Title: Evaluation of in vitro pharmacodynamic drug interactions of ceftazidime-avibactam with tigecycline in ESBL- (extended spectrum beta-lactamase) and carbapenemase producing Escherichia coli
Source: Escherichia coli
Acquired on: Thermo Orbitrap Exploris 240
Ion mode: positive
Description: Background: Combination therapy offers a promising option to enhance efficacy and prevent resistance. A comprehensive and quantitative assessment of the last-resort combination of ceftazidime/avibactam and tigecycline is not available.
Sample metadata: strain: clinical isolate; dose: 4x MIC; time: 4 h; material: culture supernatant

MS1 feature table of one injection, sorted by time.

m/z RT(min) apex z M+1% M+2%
352.163 4.91 7.4e5 - - -
556.264 4.91 7.0e5 - - -
132.142 4.91 6.3e5 - - -
335.179 4.91 5.7e5 - - -
279.170 4.91 5.6e5 - - -
263.251 4.91 5.6e5 - - -
315.210 4.91 5.5e5 - - -
145.133 4.92 9.4e5 - - -
157.097 4.92 6.7e5 - - -
540.290 4.92 6.6e5 - - -
489.255 4.92 5.2e5 - - -
263.132 4.94 3.0e6 - - -
636.359 4.94 5.5e5 - - -
288.191 4.96 5.0e6 1 13 -
257.174 4.96 4.8e6 1 9 -
326.147 4.96 2.8e6 - - -
408.213 4.96 2.4e6 1 25 -
132.081 4.96 2.0e6 - - -
197.128 4.96 1.7e6 - - -
64.045 4.96 7.0e5 - - -
517.342 4.96 6.3e5 - - -
310.173 4.97 1.4e6 - - -
143.118 4.97 9.7e5 - - -
132.122 4.99 2.3e6 - - -
334.176 4.99 2.2e6 - - -
626.397 4.99 1.3e6 - - -
132.110 4.99 9.2e5 - - -
373.256 4.99 7.3e5 - - -
380.218 5.00 2.8e6 1 24 -
503.271 5.00 2.6e6 - - -
492.212 5.00 2.0e6 1 29 -
291.134 5.00 1.9e6 - - -
447.202 5.00 1.7e6 1 26 -
563.355 5.00 9.2e5 - - -
371.265 5.00 9.0e5 - - -
213.077 5.00 6.6e5 - - -
358.174 5.00 5.9e5 - - -
311.171 5.00 5.1e5 - - -
388.198 5.00 5.0e5 - - -
92.110 5.02 3.8e6 - - -
133.099 5.02 2.9e6 - - -
171.113 5.02 1.1e6 - - -
69.070 5.02 9.9e5 - - -
727.354 5.02 7.3e5 - - -
319.116 5.02 6.5e5 - - -
378.202 5.02 6.2e5 - - -
63.540 5.02 6.0e5 - - -
254.152 5.03 2.6e6 - - -
87.093 5.03 1.1e6 - - -
591.281 5.03 9.8e5 - - -
440.214 5.03 8.2e5 1 44 -
293.160 5.03 7.2e5 - - -
237.134 5.03 6.4e5 - - -
557.296 5.03 6.4e5 - - -
86.097 5.05 6.4e6 - - -
633.360 5.05 3.1e6 1 32 -
86.098 5.05 2.2e6 - - -
72.080 5.05 2.1e6 - - -
336.192 5.05 2.0e6 1 22 -
86.099 5.05 1.5e6 - - -
374.147 5.05 1.2e6 - - -
598.323 5.05 1.1e6 1 37 -
504.274 5.05 8.2e5 1 33 -
599.375 5.05 8.1e5 - - -
581.337 5.05 8.1e5 - - -
642.349 5.05 7.5e5 - - -
734.317 5.05 6.2e5 - - -
286.212 5.05 5.4e5 - - -
673.391 5.05 4.9e5 - - -
230.186 5.06 1.4e6 - - -
725.339 5.06 1.3e6 - - -
160.108 5.06 1.0e6 - - -
63.541 5.06 8.3e5 - - -
186.112 5.06 6.6e5 - - -
510.141 5.06 6.0e5 - - -
255.158 5.08 6.2e6 1 13 -
195.113 5.08 2.9e6 - - -
409.184 5.08 2.4e6 1 22 -
281.099 5.08 6.6e5 - - -
254.153 5.09 3.3e6 - - -
624.382 5.09 2.3e6 1 37 -
390.169 5.09 1.3e6 - - -
582.295 5.09 8.2e5 - - -
254.216 5.09 6.9e5 - - -
664.413 5.09 5.5e5 - - -
372.176 5.11 1.7e6 - - -
393.211 5.11 9.1e5 - - -
132.082 5.11 8.9e5 - - -
132.109 5.11 8.6e5 - - -
330.202 5.11 8.2e5 - - -
254.181 5.11 4.9e5 - - -
158.117 5.13 6.5e5 - - -
371.240 5.14 3.2e6 - - -
72.081 5.16 3.6e6 - - -
302.207 5.16 1.6e6 - - -
74.060 5.16 7.2e5 - - -
322.176 5.16 6.6e5 - - -
397.256 5.19 1.8e6 - - -
276.162 5.19 8.7e5 - - -
458.228 5.19 8.5e5 1 41 -
117.102 5.19 6.8e5 - - -
630.363 5.19 6.4e5 - - -
316.186 5.19 6.4e5 - - -
414.234 5.19 6.2e5 - - -
372.243 5.19 5.9e5 - - -
243.116 5.19 5.7e5 - - -
670.395 5.19 5.2e5 - - -
87.100 5.20 4.9e6 - - -
646.391 5.20 2.2e6 1 36 -
440.250 5.20 1.5e6 1 22 -
428.250 5.20 1.4e6 1 26 -
181.097 5.20 1.2e6 - - -
579.299 5.20 1.0e6 - - -
708.428 5.20 8.3e5 1 41 -
321.156 5.20 8.3e5 - - -
577.370 5.20 7.8e5 - - -
240.145 5.22 2.7e6 1 12 -
69.070 5.22 2.3e6 - - -
277.085 5.22 5.1e5 - - -
118.086 5.23 5.8e6 - - -
259.144 5.23 1.7e6 - - -
635.376 5.23 8.2e5 1 46 -
686.423 5.25 2.8e6 1 41 10
277.168 5.25 1.1e6 - - -
256.097 5.25 1.1e6 - - -
625.337 5.25 8.8e5 1 29 -
358.119 5.26 3.8e6 1 13 10
593.365 5.26 3.6e6 1 36 6
217.137 5.26 2.2e6 - - -
342.146 5.26 2.1e6 1 17 -
245.132 5.26 1.9e6 1 15 -
120.065 5.26 1.3e6 - - -
649.391 5.26 9.0e5 1 33 -
450.219 5.26 6.0e5 - - -
548.311 5.28 1.4e6 1 28 -
664.402 5.28 6.6e5 - - -
639.319 5.28 6.4e5 1 46 -
526.306 5.28 5.6e5 - - -
481.265 5.30 4.2e6 1 24 -
144.102 5.30 1.9e6 1 13 -
534.295 5.30 1.7e6 1 26 -
547.327 5.30 1.7e6 1 27 -
84.081 5.30 1.3e6 - - -
545.311 5.30 5.6e5 - - -
69.070 5.31 3.9e6 - - -
366.202 5.31 1.1e6 1 23 -
637.358 5.31 1.1e6 1 25 -
639.407 5.31 5.8e5 1 45 -
497.271 5.31 5.5e5 1 45 -
519.221 5.31 5.4e5 - - -
382.245 5.33 3.9e6 1 20 -
562.290 5.33 8.8e5 1 38 -
513.282 5.33 6.9e5 - - -
458.206 5.33 6.2e5 - - -
217.161 5.33 5.6e5 - - -
215.144 5.33 5.6e5 - - -
525.303 5.34 2.0e6 - - -
132.065 5.34 1.3e6 - - -
625.391 5.34 1.0e6 1 32 -
103.123 5.34 4.9e5 - - -
70.065 5.36 3.8e6 - - -
213.123 5.36 3.2e6 1 15 -
293.113 5.36 9.9e5 - - -
171.149 5.36 7.4e5 - - -
72.081 5.37 6.0e6 1 5 -
424.208 5.37 1.7e6 1 29 -
227.139 5.37 1.3e6 - - -
588.360 5.37 5.6e5 - - -
534.350 5.39 4.8e6 1 32 5
356.218 5.39 7.7e5 - - -
228.177 5.39 5.5e5 - - -
218.152 5.39 5.1e5 - - -
764.429 5.39 5.0e5 - - -
115.086 5.40 2.1e6 - - -
300.192 5.40 1.5e6 1 22 -
601.391 5.40 1.2e6 1 38 -
610.308 5.40 7.8e5 - - -
638.423 5.42 3.4e6 1 34 9
178.086 5.42 2.6e6 - - -
295.176 5.42 1.0e6 1 24 -
618.324 5.42 7.8e5 - - -
559.381 5.42 4.9e5 - - -
479.297 5.43 5.9e6 1 29 -
211.144 5.43 5.7e6 1 13 -
546.349 5.43 3.2e6 1 30 -
449.216 5.43 2.3e6 - - -
429.270 5.43 1.9e6 - - -
197.128 5.43 1.3e6 - - -
132.081 5.43 1.3e6 - - -
691.422 5.43 1.2e6 1 36 -
433.242 5.43 1.1e6 - - -
257.161 5.43 1.1e6 - - -
577.337 5.43 9.8e5 1 35 -
228.418 5.43 8.0e5 - - -
319.199 5.43 7.6e5 - - -
412.184 5.43 7.6e5 - - -
587.376 5.43 7.1e5 - - -
642.417 5.43 6.2e5 1 40 -
209.103 5.45 3.1e6 1 12 -
673.352 5.45 2.6e6 1 34 15
